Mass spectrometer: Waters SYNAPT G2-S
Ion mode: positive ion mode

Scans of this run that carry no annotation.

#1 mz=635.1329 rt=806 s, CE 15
635.130 100
184.075 99
413.096 53
494.177 52
389.121 49
195.944 48
293.026 47
432.356 47
162.864 46
182.939 45
272.120 45
374.905 44
95.083 42
226.812 42
562.361 42
592.683 42
326.784 41
379.272 41
603.313 41
183.028 40
283.176 40
460.007 40
497.146 40
282.092 39
327.862 38
355.818 38
499.780 38
555.442 38
565.454 38
321.211 37
512.690 37
596.987 37
360.174 35
425.081 35
449.759 35
541.545 35

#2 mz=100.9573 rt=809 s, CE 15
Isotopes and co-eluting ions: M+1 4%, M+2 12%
60.943 100
70.854 82

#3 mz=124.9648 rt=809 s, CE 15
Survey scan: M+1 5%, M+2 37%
84.960 100
98.073 56

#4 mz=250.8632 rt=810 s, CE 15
136.064 100
184.119 93
186.076 91
228.976 80
118.923 67
169.986 61
158.925 57
124.039 54
140.910 54
168.918 52
171.866 48
154.897 46
132.086 43
135.870 43
190.874 43
168.906 43
152.180 41
212.892 41
226.867 41
140.917 39
151.866 33
143.883 30

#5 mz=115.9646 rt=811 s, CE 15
59.072 100
69.678 58

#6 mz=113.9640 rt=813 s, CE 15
113.965 100
103.945 83

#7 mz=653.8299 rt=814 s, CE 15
613.141 100
449.118 38
614.138 31
626.322 22
450.129 22
139.860 21
456.297 21
627.176 19
451.246 17
101.071 16
419.205 16
168.069 15
308.740 15
644.985 15
84.044 15
440.223 15
415.197 14
344.283 14
187.142 14
134.045 13
146.097 13
458.260 13
623.015 13
650.829 13
351.234 12
579.737 12
526.612 12
532.148 12
387.878 12
540.474 12
282.944 12
533.268 11
575.279 11
84.083 11
249.132 11
291.917 11

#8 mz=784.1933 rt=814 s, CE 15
784.185 100
781.393 90
760.048 83
728.775 64
780.775 62
780.982 57
136.075 53
263.891 53
746.717 52
777.360 50
642.651 48
728.692 48
782.320 48
602.661 44
120.084 41
459.255 41
459.762 39
701.968 39
780.378 39
176.140 37
761.366 37
776.342 37
751.004 36
598.520 36
134.061 34
742.324 33
582.275 32
758.678 32
685.502 31
761.784 31
384.340 29
622.643 29
780.588 29
212.929 29
250.168 29
337.153 29

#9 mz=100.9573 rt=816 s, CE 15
89.667 100
53.498 78
52.251 71
77.376 71
51.402 52

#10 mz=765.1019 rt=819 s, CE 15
426.703 100
713.344 88
446.994 83
564.297 74
174.094 67
572.041 65
232.086 64
748.835 56
166.993 55
603.850 55
525.303 53
475.170 52
675.824 48
173.058 44
380.057 44
482.249 44
199.098 39
400.211 39
231.124 38
407.659 38
540.281 36
84.048 35
101.070 35
208.069 35
464.664 35
531.635 35
537.683 33
93.094 32
155.114 32
166.064 32
730.338 32
406.436 30
441.817 30
533.046 30
623.575 30
638.690 30

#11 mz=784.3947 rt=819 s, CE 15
551.323 100
620.675 91
612.819 83
713.356 75
761.302 75
524.507 71
733.521 71
581.050 65
214.076 63
554.647 62
669.980 62
312.269 54
170.062 52
621.167 48
670.400 48
711.151 46
207.110 43
297.158 43
486.164 43
342.188 42
201.127 40
490.658 40
658.516 40
425.192 37
565.211 35
628.441 35
250.313 31
455.673 31
470.243 31
559.783 31
701.497 31
712.075 31
555.176 29
555.246 29
663.623 29
481.155 28

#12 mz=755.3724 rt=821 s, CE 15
137.113 100
750.330 90
403.877 76
746.128 72
428.461 71
698.320 68
351.183 59
301.015 53
462.838 53
628.644 52
220.790 49
666.142 40
749.055 40
426.902 40
205.950 37
464.756 35
446.186 34
711.811 34
543.274 34
341.902 31
129.066 31
232.080 29
379.778 29
479.230 29
691.962 29
318.716 27
506.566 27
577.565 27
129.103 26
200.137 26
374.668 24
620.745 24
573.501 24
156.077 23
282.749 22
419.316 22

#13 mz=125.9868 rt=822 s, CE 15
65.866 100

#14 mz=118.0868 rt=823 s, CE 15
110.062 100
96.188 70

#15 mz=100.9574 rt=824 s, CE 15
93.251 100
65.342 30
84.243 14

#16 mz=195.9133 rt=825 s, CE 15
72.938 100
113.964 60
106.995 25
183.930 24
108.961 22
122.951 22
112.955 21
124.970 16
67.994 14
130.977 13
116.978 12
181.189 12

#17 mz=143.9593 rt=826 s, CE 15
77.957 100

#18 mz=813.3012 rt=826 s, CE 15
299.131 100
659.385 24
504.761 17
89.907 12
652.115 12
240.864 11
412.776 8
730.026 6
709.023 5
61.002 5
762.979 5
120.053 5
729.208 5
738.732 5
169.000 5
300.156 5
644.858 5
760.358 5
787.054 5
802.471 5
687.249 4
425.234 4

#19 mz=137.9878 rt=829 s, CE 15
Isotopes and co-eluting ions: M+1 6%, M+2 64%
135.124 100
96.963 49
98.961 37
100.959 37
90.909 27

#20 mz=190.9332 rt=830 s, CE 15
135.045 100
70.941 44
175.152 42
111.968 39
134.896 32
109.970 29
133.912 28
132.901 24
91.961 23

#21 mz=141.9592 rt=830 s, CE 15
115.051 100
126.772 82
101.039 64
101.702 42
73.382 36
81.035 33

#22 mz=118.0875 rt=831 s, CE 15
118.089 100
66.387 55

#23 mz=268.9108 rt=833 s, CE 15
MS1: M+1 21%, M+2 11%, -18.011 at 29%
183.925 100
219.172 95
172.908 93
167.871 91
233.832 88
198.010 81
263.839 79
198.235 77
260.262 77
136.061 74
153.869 74
148.922 72
150.916 72
231.862 70
186.939 65
196.017 65
113.964 63
155.859 62
208.945 60
160.882 58
145.874 56
215.826 53
91.056 51
210.881 51
210.922 49
167.919 47
132.899 44
151.923 44
187.834 44
212.870 44
220.825 42
232.843 42
144.864 41
152.045 41
209.935 37
132.906 37

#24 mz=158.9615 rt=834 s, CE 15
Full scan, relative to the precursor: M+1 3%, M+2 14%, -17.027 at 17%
69.965 100
89.132 12
107.430 7
69.999 4

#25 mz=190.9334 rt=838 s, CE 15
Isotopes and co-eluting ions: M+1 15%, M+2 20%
170.919 100
70.941 48
97.967 39
165.073 36
167.882 34
132.904 31
135.040 31
72.936 28
130.910 26

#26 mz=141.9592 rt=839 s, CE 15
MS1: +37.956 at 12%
84.947 100
87.057 50
74.084 47
103.954 44

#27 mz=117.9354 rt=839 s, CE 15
70.700 100

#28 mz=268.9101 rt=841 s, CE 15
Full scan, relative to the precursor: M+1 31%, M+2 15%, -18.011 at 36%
148.963 100
189.191 95
180.966 85
132.909 77
170.936 77
208.884 65
211.881 65
213.853 63
146.908 60
148.900 60
216.797 55
155.859 53
212.875 48
105.948 43
153.886 42
182.939 42
249.145 42
96.870 40
168.922 40
192.872 38
210.894 38
261.094 38
211.123 37
237.965 37
264.911 35
190.949 33
148.922 32
168.866 32
190.849 32
198.859 32
56.026 28
219.832 28
171.859 27
230.854 27
84.959 25
149.907 25

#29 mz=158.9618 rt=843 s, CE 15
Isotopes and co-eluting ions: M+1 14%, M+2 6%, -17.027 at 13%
91.053 100
117.961 92
72.935 88
121.065 84
72.940 60
56.942 56

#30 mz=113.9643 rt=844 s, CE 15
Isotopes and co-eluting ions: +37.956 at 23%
108.239 100
111.299 24

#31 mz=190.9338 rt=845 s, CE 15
132.905 100
167.921 53
113.095 49
88.957 31
129.980 31
107.048 26
188.837 25
112.955 22
146.924 22
150.916 22
72.938 21

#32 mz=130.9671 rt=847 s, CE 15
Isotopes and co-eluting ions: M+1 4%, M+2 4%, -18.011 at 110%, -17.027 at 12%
95.277 100
78.879 100

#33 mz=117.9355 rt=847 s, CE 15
69.577 100

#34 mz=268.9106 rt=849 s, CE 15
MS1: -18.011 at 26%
111.893 100
150.916 83
210.882 71
97.971 60
132.904 55
139.868 55
199.134 55
218.830 53
185.883 52
149.911 50
167.920 50
206.826 47
229.883 45
120.079 43
262.132 43
134.901 41
172.866 41
179.168 38
216.942 38
160.969 34
151.925 33
156.152 33
158.888 33
112.900 31
192.882 31
168.192 29
252.239 28
109.979 26
148.922 26
155.861 26
159.047 26
190.912 26
198.960 26
132.908 13

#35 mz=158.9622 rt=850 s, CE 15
95.514 100
89.941 29
72.937 17
68.131 16
113.962 16

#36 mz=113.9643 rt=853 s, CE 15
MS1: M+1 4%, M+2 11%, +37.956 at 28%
111.901 100

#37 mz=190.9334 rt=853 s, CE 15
90.950 100
150.913 96
97.935 79
185.949 79
89.937 67

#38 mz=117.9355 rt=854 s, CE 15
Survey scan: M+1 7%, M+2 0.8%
115.635 100

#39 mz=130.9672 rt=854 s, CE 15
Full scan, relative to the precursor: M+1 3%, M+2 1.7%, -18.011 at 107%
73.939 100
104.060 95
124.698 89

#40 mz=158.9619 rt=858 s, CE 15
114.960 100
144.076 100
117.959 97
107.050 84
145.090 84
72.938 48
96.960 48
